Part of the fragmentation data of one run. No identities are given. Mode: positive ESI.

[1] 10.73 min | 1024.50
- (1001.0221, 24)
- (1003.4425, 32)
- (1006.5293, 27)
- (1008.8865, 28)
- (1009.5519, 100)
- (1010.5593, 70)
- (1011.5532, 41)
- (1015.6348, 25)
- (1019.5267, 23)
- (1020.1358, 23)

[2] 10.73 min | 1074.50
- (1051.0762, 23)
- (1052.5197, 24)
- (1053.3374, 24)
- (1053.5764, 100)
- (1054.6034, 58)
- (1055.5798, 29)
- (1059.4515, 20)
- (1060.6888, 22)
- (1069.9302, 21)
- (1071.4829, 19)

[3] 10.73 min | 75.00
- (53.0021, 16)
- (53.0363, 7)
- (53.9963, 10)
- (55.0526, 4)
- (59.0494, 100)
- (60.0513, 12)
- (60.0810, 16)
- (61.0345, 17)
- (65.0401, 4)
- (69.0457, 25)

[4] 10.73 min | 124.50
- (58.0635, 79)
- (59.0470, 24)
- (65.0376, 19)
- (70.0640, 15)
- (89.0388, 11)
- (91.0508, 10)
- (115.0542, 12)
- (117.0731, 12)
- (118.0855, 100)
- (121.0317, 16)

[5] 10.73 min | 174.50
- (120.0813, 32)
- (130.0718, 32)
- (135.0434, 35)
- (143.0695, 28)
- (145.0760, 29)
- (149.0233, 100)
- (162.1131, 84)
- (163.0399, 28)
- (170.0956, 44)
- (171.1494, 27)

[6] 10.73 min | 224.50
- (121.0634, 42)
- (149.0216, 62)
- (159.0642, 38)
- (181.0860, 44)
- (185.1163, 32)
- (205.1570, 100)
- (207.0981, 32)
- (217.1060, 49)
- (219.1766, 33)
- (220.1819, 40)

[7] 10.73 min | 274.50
- (121.0277, 8)
- (149.0220, 100)
- (150.0253, 14)
- (205.0835, 6)
- (223.0969, 7)
- (239.1174, 6)
- (254.1751, 5)
- (255.1067, 5)

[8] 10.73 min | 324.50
- (85.0278, 41)
- (174.0897, 33)
- (231.1109, 27)
- (241.0952, 39)
- (255.1109, 50)
- (283.1078, 47)
- (287.1390, 31)
- (301.1215, 56)
- (310.2016, 71)
- (315.1357, 100)

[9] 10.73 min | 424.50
- (149.0234, 26)
- (227.0479, 24)
- (299.1412, 100)
- (337.2538, 26)
- (384.0792, 41)
- (412.2857, 57)
- (413.2707, 34)
- (414.3032, 54)
- (416.3432, 37)
- (417.1524, 59)

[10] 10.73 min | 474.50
- (221.0844, 36)
- (341.0168, 98)
- (412.2828, 43)
- (422.0335, 58)
- (429.0904, 61)
- (430.2935, 52)
- (445.1173, 100)
- (460.2361, 54)
- (461.1717, 37)
- (466.0238, 51)

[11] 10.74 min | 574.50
- (343.1665, 51)
- (344.1729, 41)
- (345.1813, 51)
- (346.1856, 16)
- (467.2393, 6)
- (468.2485, 18)
- (469.2591, 12)
- (470.2661, 100)
- (471.2706, 40)
- (472.2714, 7)

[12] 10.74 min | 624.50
- (355.0691, 33)
- (508.2189, 33)
- (610.1812, 62)
- (611.1811, 47)
- (612.3725, 71)
- (613.3015, 34)
- (613.3750, 39)
- (615.3074, 84)
- (617.3254, 100)
- (618.3293, 50)

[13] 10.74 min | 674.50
- (204.0872, 89)
- (430.2990, 39)
- (448.3089, 54)
- (466.3169, 34)
- (642.3523, 48)
- (650.3323, 25)
- (651.3353, 25)
- (653.4051, 100)
- (659.3720, 39)
- (664.3294, 53)

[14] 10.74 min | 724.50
- (607.1295, 82)
- (608.1286, 87)
- (610.1234, 58)
- (625.1344, 100)
- (626.1426, 57)
- (701.2565, 58)
- (713.3221, 74)
- (714.3506, 93)
- (717.3265, 59)
- (721.3209, 71)

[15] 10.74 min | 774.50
- (729.3005, 70)
- (757.4293, 69)
- (760.2196, 92)
- (764.0990, 69)
- (764.3770, 73)
- (766.1076, 100)
- (766.4318, 69)
- (767.3406, 73)
- (768.4091, 95)
- (770.3776, 74)

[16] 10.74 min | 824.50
- (754.4489, 73)
- (801.3821, 99)
- (802.3997, 71)
- (811.3115, 76)
- (813.3782, 81)
- (815.3778, 100)
- (816.4402, 71)
- (817.4197, 87)
- (819.3968, 100)
- (822.3976, 71)

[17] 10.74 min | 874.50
- (848.5199, 23)
- (853.3116, 25)
- (855.3558, 30)
- (857.2673, 25)
- (859.4232, 28)
- (860.4099, 25)
- (861.4432, 100)
- (862.4482, 46)
- (863.7415, 23)
- (868.5237, 32)

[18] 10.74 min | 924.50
- (902.3964, 25)
- (903.4517, 15)
- (905.4609, 100)
- (906.4805, 32)
- (907.4787, 32)
- (908.4141, 18)
- (908.5375, 17)
- (921.5160, 40)
- (922.3680, 14)
- (922.5059, 14)

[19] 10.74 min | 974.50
- (951.4864, 33)
- (951.5737, 33)
- (956.5803, 32)
- (964.5354, 34)
- (965.0923, 31)
- (965.5305, 100)
- (966.5100, 70)
- (967.7837, 33)
- (971.3946, 31)
- (974.5102, 29)

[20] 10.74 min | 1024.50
- (1001.4691, 27)
- (1006.4609, 21)
- (1009.5478, 100)
- (1010.5427, 36)
- (1011.5471, 26)
- (1013.2961, 27)
- (1013.4402, 21)
- (1014.3423, 22)
- (1017.6205, 26)
- (1018.8282, 29)

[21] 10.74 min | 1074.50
- (1053.4338, 37)
- (1053.5663, 70)
- (1053.6228, 42)
- (1054.5951, 95)
- (1055.5835, 100)
- (1056.3160, 54)
- (1059.6691, 40)
- (1060.6085, 37)
- (1067.5955, 40)
- (1069.5586, 45)

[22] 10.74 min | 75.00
- (51.0233, 6)
- (53.0026, 17)
- (53.0393, 8)
- (55.0547, 4)
- (59.0507, 100)
- (60.0524, 5)
- (61.0370, 11)
- (65.0430, 4)
- (69.0462, 17)
- (72.0801, 7)

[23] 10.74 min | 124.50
- (58.0654, 66)
- (59.0496, 26)
- (59.0729, 20)
- (70.0658, 17)
- (73.0650, 15)
- (77.0390, 12)
- (91.0549, 13)
- (118.0867, 100)
- (120.0796, 11)
- (121.0295, 15)

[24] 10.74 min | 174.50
- (91.0537, 43)
- (117.0602, 33)
- (120.0806, 33)
- (130.0653, 40)
- (135.0428, 69)
- (149.0210, 100)
- (160.0914, 27)
- (162.1122, 62)
- (163.0375, 30)
- (163.1151, 29)

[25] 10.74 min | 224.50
- (117.0682, 24)
- (121.0619, 33)
- (149.0206, 100)
- (159.0638, 37)
- (165.0525, 25)
- (181.0849, 27)
- (185.1147, 39)
- (203.1358, 28)
- (205.1574, 55)
- (220.1785, 27)

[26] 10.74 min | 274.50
- (121.0267, 5)
- (149.0221, 100)
- (150.0251, 11)
- (205.0855, 7)
- (223.0956, 5)
- (239.1202, 5)
- (254.1740, 4)
- (255.1100, 5)

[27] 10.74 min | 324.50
- (174.0904, 24)
- (215.1181, 30)
- (216.1021, 28)
- (241.0939, 26)
- (255.1132, 43)
- (283.1078, 47)
- (301.1209, 59)
- (310.2041, 94)
- (315.1345, 100)
- (316.1308, 28)

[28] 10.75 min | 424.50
- (299.1396, 100)
- (384.0785, 43)
- (401.1724, 26)
- (402.1780, 25)
- (412.2818, 62)
- (413.2818, 23)
- (414.2961, 62)
- (416.3498, 46)
- (417.1513, 45)
- (421.1728, 21)

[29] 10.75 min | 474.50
- (221.0813, 44)
- (305.1464, 48)
- (341.0157, 87)
- (412.2805, 59)
- (429.0859, 48)
- (430.2921, 46)
- (445.1177, 100)
- (453.2047, 43)
- (460.2447, 54)
- (466.3072, 48)

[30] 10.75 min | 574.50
- (343.1670, 37)
- (344.1731, 41)
- (345.1803, 46)
- (346.1874, 13)
- (467.2398, 7)
- (468.2508, 16)
- (469.2530, 14)
- (470.2657, 100)
- (471.2695, 42)
- (472.2725, 8)

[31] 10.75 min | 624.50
- (430.2953, 31)
- (610.1847, 40)
- (611.1904, 30)
- (612.3711, 47)
- (613.2992, 34)
- (613.3859, 38)
- (615.3133, 71)
- (616.3110, 31)
- (617.3290, 100)
- (618.3340, 51)

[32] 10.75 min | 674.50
- (204.0863, 97)
- (412.2839, 53)
- (430.2951, 82)
- (448.3052, 100)
- (449.3032, 39)
- (466.3132, 57)
- (642.3447, 96)
- (653.4021, 53)
- (659.3699, 37)
- (664.3224, 73)

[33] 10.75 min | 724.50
- (421.0429, 34)
- (608.1320, 70)
- (609.1268, 75)
- (625.1259, 48)
- (701.3447, 64)
- (702.2812, 60)
- (713.2855, 100)
- (716.3235, 35)
- (718.2737, 52)
- (722.3929, 43)

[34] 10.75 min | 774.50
- (751.4734, 79)
- (752.2333, 63)
- (757.3784, 93)
- (758.2198, 77)
- (759.2137, 86)
- (759.3495, 77)
- (760.2205, 100)
- (764.1171, 85)
- (766.1304, 83)
- (772.4109, 77)

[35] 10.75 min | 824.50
- (551.5018, 75)
- (577.5178, 57)
- (801.3996, 100)
- (802.3834, 39)
- (803.4072, 38)
- (804.3787, 34)
- (806.4374, 37)
- (809.3328, 44)
- (811.3768, 55)
- (817.4291, 92)

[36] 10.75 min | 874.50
- (846.8322, 23)
- (851.2796, 28)
- (853.2757, 31)
- (854.2130, 30)
- (857.3300, 32)
- (860.5345, 30)
- (861.1272, 35)
- (861.4325, 100)
- (862.4486, 37)
- (863.3930, 24)

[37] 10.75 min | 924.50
- (903.5212, 22)
- (905.4432, 100)
- (906.4755, 39)
- (907.4741, 25)
- (908.1605, 33)
- (910.4553, 33)
- (915.3691, 24)
- (918.5519, 27)
- (921.4994, 36)
- (922.4865, 29)

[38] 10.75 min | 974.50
- (950.5511, 34)
- (951.4050, 45)
- (953.3318, 39)
- (954.2095, 34)
- (958.5635, 44)
- (965.5249, 100)
- (966.2968, 37)
- (966.5300, 63)
- (971.8021, 36)
- (972.5878, 36)

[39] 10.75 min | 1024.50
- (1007.2850, 35)
- (1009.4605, 49)
- (1009.5508, 96)
- (1010.5539, 100)
- (1011.5520, 70)
- (1013.4684, 46)
- (1014.1093, 35)
- (1014.5291, 42)
- (1015.6249, 64)
- (1022.3287, 42)

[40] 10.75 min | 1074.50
- (1051.0645, 23)
- (1052.3921, 24)
- (1053.5680, 100)
- (1054.5723, 78)
- (1055.5564, 20)
- (1061.5764, 37)
- (1065.4902, 20)
- (1068.4279, 24)
- (1069.5480, 35)
- (1071.5756, 23)

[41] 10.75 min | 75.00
- (53.0029, 18)
- (53.0397, 6)
- (55.0538, 11)
- (59.0498, 100)
- (60.0474, 6)
- (61.0396, 29)
- (69.0441, 23)

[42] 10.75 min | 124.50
- (58.0644, 57)
- (59.0483, 31)
- (59.0723, 21)
- (65.0370, 10)
- (70.0658, 16)
- (72.0805, 11)
- (73.0665, 12)
- (77.0361, 9)
- (118.0868, 100)
- (122.1003, 10)

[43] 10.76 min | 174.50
- (91.0532, 36)
- (120.0822, 36)
- (130.0603, 33)
- (135.0428, 41)
- (149.0232, 100)
- (151.1013, 36)
- (157.1022, 46)
- (162.1116, 60)
- (163.0371, 36)
- (163.1129, 44)

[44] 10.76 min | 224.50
- (121.0643, 27)
- (149.0234, 100)
- (159.0649, 38)
- (181.0865, 52)
- (185.1192, 34)
- (203.0621, 30)
- (203.1333, 26)
- (205.1589, 70)
- (217.0978, 46)
- (220.1804, 27)

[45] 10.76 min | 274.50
- (149.0241, 100)
- (150.0272, 11)
- (205.0910, 7)
- (223.1006, 5)
- (255.1162, 4)

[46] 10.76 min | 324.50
- (85.0291, 27)
- (191.0821, 21)
- (241.0954, 32)
- (255.1150, 40)
- (269.1283, 24)
- (283.1107, 43)
- (301.1214, 61)
- (310.2030, 81)
- (315.1357, 100)
- (316.1380, 25)

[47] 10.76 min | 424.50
- (299.1392, 100)
- (300.1411, 24)
- (337.2512, 31)
- (384.0773, 42)
- (401.1684, 32)
- (412.2834, 91)
- (413.2804, 23)
- (414.2992, 54)
- (415.3027, 23)
- (417.1477, 60)

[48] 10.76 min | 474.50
- (341.0183, 41)
- (412.2836, 51)
- (422.0393, 35)
- (429.0881, 58)
- (430.2960, 35)
- (445.1230, 100)
- (446.1219, 35)
- (460.2432, 52)
- (466.0218, 35)
- (466.3145, 39)

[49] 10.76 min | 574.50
- (343.1674, 47)
- (344.1744, 48)
- (345.1834, 48)
- (346.1849, 13)
- (466.2328, 7)
- (468.2492, 12)
- (469.2592, 14)
- (470.2663, 100)
- (471.2712, 40)
- (472.2690, 6)

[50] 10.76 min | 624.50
- (355.0672, 38)
- (412.2840, 33)
- (430.2940, 44)
- (448.3056, 47)
- (610.1830, 66)
- (612.3687, 69)
- (615.3130, 79)
- (616.3152, 40)
- (617.3325, 100)
- (618.3316, 44)

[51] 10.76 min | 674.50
- (204.0864, 59)
- (412.2837, 44)
- (430.2954, 81)
- (448.3056, 100)
- (466.3145, 53)
- (642.3465, 77)
- (653.4017, 44)
- (659.3660, 41)
- (664.3242, 72)
- (665.3295, 39)

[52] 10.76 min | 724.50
- (608.1362, 63)
- (625.1395, 63)
- (627.1234, 44)
- (701.3620, 55)
- (702.2816, 100)
- (703.2876, 38)
- (711.3029, 45)
- (713.3339, 61)
- (715.3480, 56)
- (718.2526, 78)

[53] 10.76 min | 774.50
- (753.3369, 58)
- (757.3364, 57)
- (758.2265, 51)
- (759.3552, 84)
- (760.4089, 63)
- (764.1207, 73)
- (764.3790, 54)
- (766.1387, 50)
- (766.4316, 70)
- (772.3922, 100)

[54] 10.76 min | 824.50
- (801.3738, 72)
- (802.3710, 67)
- (803.4012, 77)
- (808.8295, 74)
- (809.3748, 100)
- (812.4767, 56)
- (815.1774, 64)
- (817.4470, 86)
- (820.3877, 62)
- (822.7551, 80)

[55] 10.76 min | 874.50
- (851.3290, 57)
- (852.4465, 45)
- (856.3871, 57)
- (856.5146, 59)
- (857.3469, 83)
- (861.4366, 100)
- (864.4791, 47)
- (869.3751, 65)
- (871.3294, 45)
- (871.7145, 48)

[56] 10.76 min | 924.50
- (903.4122, 20)
- (904.8851, 19)
- (905.4731, 100)
- (906.4659, 52)
- (907.4961, 24)
- (911.5251, 20)
- (914.1801, 25)
- (919.4630, 19)
- (921.5220, 37)
- (922.4966, 26)

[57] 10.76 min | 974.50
- (950.4993, 67)
- (951.4916, 74)
- (952.5613, 43)
- (954.9966, 50)
- (963.4724, 67)
- (965.5353, 100)
- (966.5369, 63)
- (966.9436, 46)
- (967.5070, 69)
- (972.5814, 87)

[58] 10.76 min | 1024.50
- (1001.4703, 29)
- (1001.9443, 30)
- (1009.5571, 100)
- (1010.0658, 25)
- (1010.5545, 57)
- (1012.2371, 26)
- (1017.4869, 27)
- (1018.4732, 29)
- (1019.3877, 25)
- (1020.1475, 36)

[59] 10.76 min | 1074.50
- (1052.5850, 21)
- (1052.8778, 20)
- (1053.5820, 100)
- (1054.6230, 26)
- (1060.4047, 22)
- (1063.5000, 27)
- (1064.5554, 28)
- (1067.3623, 20)
- (1069.5638, 22)
- (1071.0549, 33)

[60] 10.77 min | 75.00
- (52.0325, 7)
- (53.0029, 13)
- (55.0537, 6)
- (57.0330, 4)
- (59.0491, 100)
- (60.0490, 9)
- (60.0836, 7)
- (61.0345, 31)
- (69.0436, 10)
- (72.0789, 6)

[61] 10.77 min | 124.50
- (58.0647, 60)
- (59.0488, 28)
- (59.0711, 19)
- (65.0385, 17)
- (70.0647, 18)
- (73.0638, 10)
- (84.0430, 8)
- (103.0532, 8)
- (107.0497, 8)
- (118.0835, 100)

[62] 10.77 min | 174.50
- (67.0533, 44)
- (115.0574, 54)
- (117.0601, 41)
- (135.0424, 54)
- (141.9576, 54)
- (149.0231, 100)
- (161.0928, 43)
- (162.1095, 53)
- (163.0371, 48)
- (171.1477, 58)

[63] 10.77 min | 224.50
- (91.0545, 30)
- (121.1028, 25)
- (149.0245, 100)
- (159.0678, 30)
- (165.0581, 29)
- (181.0876, 55)
- (185.1177, 59)
- (203.0634, 61)
- (205.1576, 94)
- (207.1608, 25)

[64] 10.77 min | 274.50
- (149.0241, 100)
- (150.0285, 10)
- (205.0862, 7)
- (223.0995, 5)
- (225.1016, 4)
- (255.1110, 4)
- (263.0896, 6)
- (272.1709, 5)

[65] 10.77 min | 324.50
- (174.0908, 23)
- (241.0942, 36)
- (255.1127, 48)
- (283.1088, 44)
- (287.1404, 22)
- (301.1197, 52)
- (310.2037, 60)
- (314.1326, 20)
- (315.1339, 100)
- (316.1385, 24)

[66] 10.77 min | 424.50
- (227.0503, 30)
- (299.1385, 100)
- (337.2579, 45)
- (384.0803, 74)
- (409.1876, 31)
- (412.2880, 99)
- (413.2828, 56)
- (414.2987, 74)
- (415.3036, 42)
- (417.1504, 70)

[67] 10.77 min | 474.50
- (147.0657, 44)
- (341.0164, 95)
- (369.1220, 48)
- (412.2835, 65)
- (429.0919, 70)
- (430.2955, 74)
- (445.1219, 100)
- (446.1193, 46)
- (460.2451, 52)
- (466.3174, 45)

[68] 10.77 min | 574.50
- (343.1659, 46)
- (344.1726, 36)
- (345.1808, 48)
- (346.1821, 13)
- (466.2329, 6)
- (468.2452, 14)
- (469.2553, 11)
- (470.2639, 100)
- (471.2669, 43)
- (472.2667, 7)

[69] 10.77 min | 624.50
- (414.3016, 58)
- (430.2931, 60)
- (448.3030, 72)
- (610.1860, 76)
- (611.1867, 51)
- (612.1774, 44)
- (612.3733, 60)
- (613.3700, 51)
- (615.3115, 61)
- (617.3312, 100)

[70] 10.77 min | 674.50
- (204.0856, 38)
- (412.2832, 54)
- (430.2943, 94)
- (431.2961, 35)
- (448.3030, 100)
- (466.3150, 63)
- (642.3476, 80)
- (643.3517, 37)
- (659.3703, 39)
- (664.3209, 52)

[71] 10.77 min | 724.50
- (608.1295, 85)
- (609.1359, 55)
- (610.1324, 47)
- (626.1401, 40)
- (702.2872, 100)
- (703.2947, 58)
- (704.2864, 41)
- (711.2889, 40)
- (713.2904, 38)
- (718.2537, 80)

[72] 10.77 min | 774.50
- (756.2170, 64)
- (757.3687, 78)
- (758.2247, 86)
- (764.1185, 47)
- (765.1214, 53)
- (766.1541, 100)
- (768.4230, 62)
- (770.3767, 84)
- (771.3601, 46)
- (772.4017, 61)

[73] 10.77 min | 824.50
- (801.3886, 100)
- (803.3603, 52)
- (806.4195, 49)
- (813.3675, 64)
- (814.4391, 45)
- (815.3674, 48)
- (817.4359, 80)
- (818.4317, 38)
- (819.3839, 52)
- (824.4930, 38)

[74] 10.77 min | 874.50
- (852.7831, 32)
- (859.4537, 76)
- (860.3470, 46)
- (860.5387, 34)
- (861.4452, 100)
- (862.4130, 63)
- (865.3677, 33)
- (866.4174, 36)
- (868.5261, 59)
- (870.4158, 42)

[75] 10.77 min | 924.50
- (901.5834, 26)
- (904.5143, 23)
- (905.4883, 100)
- (906.4711, 33)
- (907.3805, 24)
- (910.2482, 24)
- (911.5372, 34)
- (919.4372, 28)
- (921.4316, 22)
- (921.5276, 31)

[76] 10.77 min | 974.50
- (950.4784, 69)
- (951.5116, 100)
- (952.2623, 50)
- (956.5793, 52)
- (964.5170, 65)
- (965.1098, 57)
- (965.5079, 72)
- (966.5366, 70)
- (967.5331, 86)
- (972.6019, 84)

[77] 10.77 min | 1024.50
- (1005.1558, 46)
- (1009.5679, 100)
- (1010.5472, 81)
- (1011.5432, 52)
- (1012.3696, 61)
- (1016.7055, 41)
- (1018.4983, 54)
- (1021.6155, 46)
- (1021.9858, 54)
- (1022.4532, 44)

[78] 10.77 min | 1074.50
- (1053.5920, 100)
- (1054.5768, 49)
- (1055.2883, 21)
- (1055.5952, 42)
- (1062.5162, 28)
- (1066.3412, 22)
- (1066.9915, 25)
- (1068.4918, 21)
- (1070.5642, 28)
- (1072.7725, 21)

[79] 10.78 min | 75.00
- (51.0248, 8)
- (53.0021, 16)
- (55.0516, 8)
- (56.0496, 7)
- (58.0729, 7)
- (59.0494, 100)
- (60.0446, 7)
- (61.0298, 22)
- (69.0458, 10)
- (73.0637, 8)

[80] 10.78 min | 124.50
- (58.0637, 70)
- (59.0474, 34)
- (59.0712, 14)
- (65.0375, 13)
- (70.0637, 19)
- (73.0637, 20)
- (77.0359, 14)
- (109.0088, 13)
- (118.0844, 100)
- (121.0286, 22)

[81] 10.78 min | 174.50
- (70.0655, 33)
- (91.0549, 30)
- (93.0674, 36)
- (120.0798, 38)
- (135.0438, 41)
- (149.0238, 100)
- (162.1128, 97)
- (163.0373, 29)
- (170.0965, 37)
- (171.0957, 39)

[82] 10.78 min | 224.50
- (121.0636, 52)
- (125.0136, 35)
- (149.0229, 69)
- (159.0653, 41)
- (181.0852, 37)
- (185.1190, 26)
- (203.0627, 100)
- (204.0672, 31)
- (205.1568, 51)
- (214.0866, 29)

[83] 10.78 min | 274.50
- (149.0236, 100)
- (150.0266, 10)
- (205.0878, 6)
- (223.0989, 5)
- (241.0978, 5)
- (251.1211, 4)
- (255.1146, 6)

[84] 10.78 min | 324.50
- (174.0886, 21)
- (212.0911, 22)
- (241.0944, 43)
- (255.1104, 53)
- (283.1042, 47)
- (301.1154, 58)
- (310.1979, 60)
- (314.1305, 21)
- (315.1329, 100)
- (316.1329, 31)

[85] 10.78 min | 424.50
- (185.1192, 33)
- (299.1409, 52)
- (337.2511, 38)
- (384.0791, 47)
- (403.1605, 23)
- (412.2849, 100)
- (413.2932, 45)
- (414.2984, 59)
- (415.3001, 25)
- (417.1472, 38)

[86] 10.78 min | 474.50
- (305.1516, 44)
- (341.0201, 100)
- (345.1411, 54)
- (412.2874, 64)
- (422.0349, 53)
- (429.0908, 60)
- (430.2961, 41)
- (445.1204, 96)
- (460.2386, 69)
- (466.0259, 42)

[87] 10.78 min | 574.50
- (343.1645, 45)
- (344.1701, 39)
- (345.1790, 51)
- (346.1812, 15)
- (466.2266, 7)
- (468.2433, 15)
- (469.2535, 12)
- (470.2610, 100)
- (471.2644, 48)
- (472.2662, 8)

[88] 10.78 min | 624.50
- (414.2966, 100)
- (430.2886, 62)
- (432.3046, 46)
- (448.2975, 53)
- (610.1804, 58)
- (611.1760, 50)
- (613.3887, 41)
- (615.2988, 58)
- (617.3242, 99)
- (618.3310, 41)

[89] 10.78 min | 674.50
- (204.0846, 36)
- (412.2833, 39)
- (430.2930, 72)
- (448.3042, 100)
- (449.3053, 38)
- (466.3133, 75)
- (642.3436, 85)
- (643.3473, 34)
- (659.3711, 40)
- (664.3218, 62)

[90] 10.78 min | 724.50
- (395.0689, 50)
- (607.1285, 48)
- (608.1267, 84)
- (609.1310, 49)
- (625.1417, 46)
- (702.2875, 100)
- (703.2906, 52)
- (718.2585, 65)
- (719.2686, 48)
- (721.2459, 58)

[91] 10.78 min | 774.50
- (755.3804, 54)
- (757.3423, 83)
- (760.2169, 62)
- (764.1116, 75)
- (766.1328, 100)
- (768.1356, 55)
- (768.4365, 67)
- (769.3827, 58)
- (771.3864, 58)
- (772.3757, 66)

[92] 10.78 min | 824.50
- (802.4088, 42)
- (803.3411, 42)
- (805.3991, 65)
- (810.4734, 62)
- (811.2986, 54)
- (813.3714, 44)
- (816.1576, 48)
- (817.4000, 100)
- (819.2971, 67)
- (821.3593, 47)

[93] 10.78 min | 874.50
- (856.5233, 77)
- (857.3777, 100)
- (859.4717, 77)
- (860.5172, 77)
- (861.4359, 68)
- (862.4528, 62)
- (864.4788, 68)
- (867.4210, 75)
- (867.5226, 70)
- (869.3801, 68)

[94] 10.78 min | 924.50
- (902.4055, 23)
- (905.4675, 100)
- (906.4575, 25)
- (907.4763, 33)
- (908.5215, 25)
- (912.3272, 23)
- (913.3782, 23)
- (920.4442, 29)
- (921.4852, 27)
- (922.5096, 28)

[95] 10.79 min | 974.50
- (951.5128, 81)
- (955.0256, 64)
- (963.4821, 74)
- (964.3309, 58)
- (965.3409, 59)
- (965.5102, 85)
- (966.5533, 82)
- (967.3708, 72)
- (970.5055, 68)
- (972.5939, 100)

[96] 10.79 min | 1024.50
- (1008.3027, 48)
- (1008.5214, 27)
- (1009.5418, 100)
- (1010.4848, 29)
- (1011.5385, 36)
- (1013.3143, 30)
- (1015.4249, 38)
- (1016.6203, 44)
- (1018.3687, 31)
- (1019.4265, 27)

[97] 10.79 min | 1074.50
- (1051.3859, 34)
- (1053.5757, 100)
- (1054.5842, 73)
- (1063.5933, 32)
- (1064.6519, 25)
- (1065.5485, 39)
- (1066.2100, 41)
- (1067.6292, 35)
- (1068.5725, 25)
- (1072.4977, 32)

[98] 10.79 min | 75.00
- (52.9999, 19)
- (53.0376, 8)
- (58.0619, 7)
- (59.0495, 100)
- (60.0531, 8)
- (60.0780, 10)
- (61.0385, 22)
- (69.0435, 19)
- (70.0660, 9)
- (72.0801, 8)

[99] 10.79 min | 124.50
- (58.0642, 62)
- (59.0485, 26)
- (59.0709, 19)
- (65.0377, 18)
- (70.0639, 18)
- (73.0640, 20)
- (77.0377, 13)
- (118.0634, 13)
- (118.0856, 100)
- (119.0875, 19)

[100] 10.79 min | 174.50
- (84.9606, 43)
- (91.0551, 40)
- (93.0671, 37)
- (131.0816, 43)
- (149.0253, 100)
- (151.0783, 43)
- (162.1125, 75)
- (163.0409, 55)
- (164.1412, 34)
- (172.1023, 34)

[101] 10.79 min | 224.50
- (125.0152, 39)
- (131.0883, 14)
- (149.0240, 60)
- (181.0859, 24)
- (203.0617, 100)
- (205.1608, 46)
- (214.0936, 17)
- (217.1050, 18)
- (219.1692, 15)
- (220.1841, 22)

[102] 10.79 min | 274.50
- (121.0276, 5)
- (149.0234, 100)
- (150.0272, 14)
- (181.0851, 5)
- (205.0871, 6)
- (223.0997, 6)
- (239.1212, 5)
- (241.1031, 5)
- (254.1673, 5)
- (255.1123, 5)

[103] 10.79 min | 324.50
- (85.0270, 18)
- (215.1157, 18)
- (241.0966, 34)
- (255.1113, 42)
- (283.1069, 63)
- (301.1159, 65)
- (310.2000, 68)
- (314.1283, 21)
- (315.1310, 100)
- (316.1341, 24)

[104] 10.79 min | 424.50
- (227.0480, 19)
- (299.1373, 64)
- (337.2502, 36)
- (384.0815, 39)
- (401.1779, 21)
- (412.2863, 100)
- (413.2887, 29)
- (414.2979, 94)
- (415.3069, 37)
- (417.1528, 37)

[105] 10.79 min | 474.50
- (147.0651, 32)
- (341.0138, 90)
- (412.2834, 39)
- (429.0876, 76)
- (430.2964, 45)
- (431.0775, 31)
- (445.1159, 100)
- (446.1195, 43)
- (460.2417, 66)
- (461.1948, 41)

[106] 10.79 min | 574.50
- (343.1635, 48)
- (344.1723, 39)
- (345.1786, 48)
- (346.1833, 15)
- (466.2303, 8)
- (468.2483, 13)
- (469.2537, 12)
- (470.2650, 100)
- (471.2643, 38)
- (472.2690, 6)

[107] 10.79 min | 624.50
- (355.0698, 30)
- (412.2837, 25)
- (414.3009, 100)
- (415.3019, 36)
- (430.2955, 43)
- (432.3097, 49)
- (448.3040, 39)
- (610.1841, 35)
- (615.3027, 29)
- (617.3275, 46)

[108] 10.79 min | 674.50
- (204.0865, 39)
- (412.2841, 51)
- (430.2955, 97)
- (448.3052, 100)
- (466.3128, 56)
- (642.3453, 79)
- (643.3497, 32)
- (659.3682, 49)
- (664.3177, 81)
- (665.3204, 43)

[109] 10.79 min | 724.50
- (608.1302, 97)
- (625.1336, 53)
- (626.1570, 56)
- (627.1403, 52)
- (701.3675, 50)
- (702.2926, 67)
- (713.3283, 73)
- (718.2738, 100)
- (719.2495, 69)
- (720.2554, 55)

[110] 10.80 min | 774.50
- (752.3010, 81)
- (757.2259, 67)
- (758.2241, 85)
- (760.2339, 57)
- (762.4144, 48)
- (764.1226, 68)
- (766.1478, 100)
- (769.1618, 55)
- (769.3793, 57)
- (772.3844, 80)

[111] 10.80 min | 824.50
- (801.3699, 78)
- (805.4148, 70)
- (808.3918, 100)
- (808.8400, 69)
- (811.3270, 77)
- (812.3704, 69)
- (813.5522, 66)
- (814.1686, 77)
- (817.4279, 85)
- (818.4577, 65)

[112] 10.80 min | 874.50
- (854.3685, 35)
- (856.3664, 33)
- (857.2177, 39)
- (857.5173, 35)
- (860.3567, 31)
- (861.4625, 100)
- (862.4335, 86)
- (863.4816, 38)
- (864.3915, 42)
- (865.4257, 60)

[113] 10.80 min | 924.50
- (900.5309, 25)
- (905.4691, 100)
- (906.4539, 35)
- (911.8413, 19)
- (912.5180, 24)
- (913.7742, 23)
- (917.5294, 22)
- (918.2969, 20)
- (922.3821, 23)
- (922.5165, 26)

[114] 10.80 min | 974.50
- (950.4887, 45)
- (951.5081, 37)
- (952.4336, 43)
- (953.4082, 34)
- (955.5487, 40)
- (956.4125, 32)
- (964.4840, 40)
- (965.5427, 100)
- (966.5124, 58)
- (972.5801, 57)

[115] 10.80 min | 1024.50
- (1002.4263, 42)
- (1004.4078, 65)
- (1004.5432, 42)
- (1005.4323, 56)
- (1005.5500, 62)
- (1009.5225, 73)
- (1016.6112, 50)
- (1019.4802, 46)
- (1019.6326, 54)
- (1022.6426, 100)

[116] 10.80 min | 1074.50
- (1051.3705, 56)
- (1053.5942, 100)
- (1054.5923, 86)
- (1055.5903, 39)
- (1060.4170, 41)
- (1061.5576, 41)
- (1062.6525, 45)
- (1063.6141, 53)
- (1065.5719, 80)
- (1066.3459, 59)

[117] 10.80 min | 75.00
- (51.0210, 5)
- (53.0029, 13)
- (55.0538, 5)
- (58.0658, 5)
- (59.0498, 100)
- (60.0816, 14)
- (61.0366, 15)
- (69.0447, 16)
- (70.0648, 6)
- (73.0626, 8)

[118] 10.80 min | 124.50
- (58.0655, 38)
- (59.0491, 14)
- (59.0713, 18)
- (65.0388, 15)
- (70.0655, 19)
- (73.0646, 14)
- (109.0120, 13)
- (118.0866, 100)
- (119.0854, 13)
- (122.0905, 11)

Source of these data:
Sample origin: Homo sapiens
Instrument: TripleTOF 5600+
This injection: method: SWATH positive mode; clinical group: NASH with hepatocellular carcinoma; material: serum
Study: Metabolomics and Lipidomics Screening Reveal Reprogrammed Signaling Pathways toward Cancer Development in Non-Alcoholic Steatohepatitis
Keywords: NASH, HCC, Cancer, Metabolomics
Accession: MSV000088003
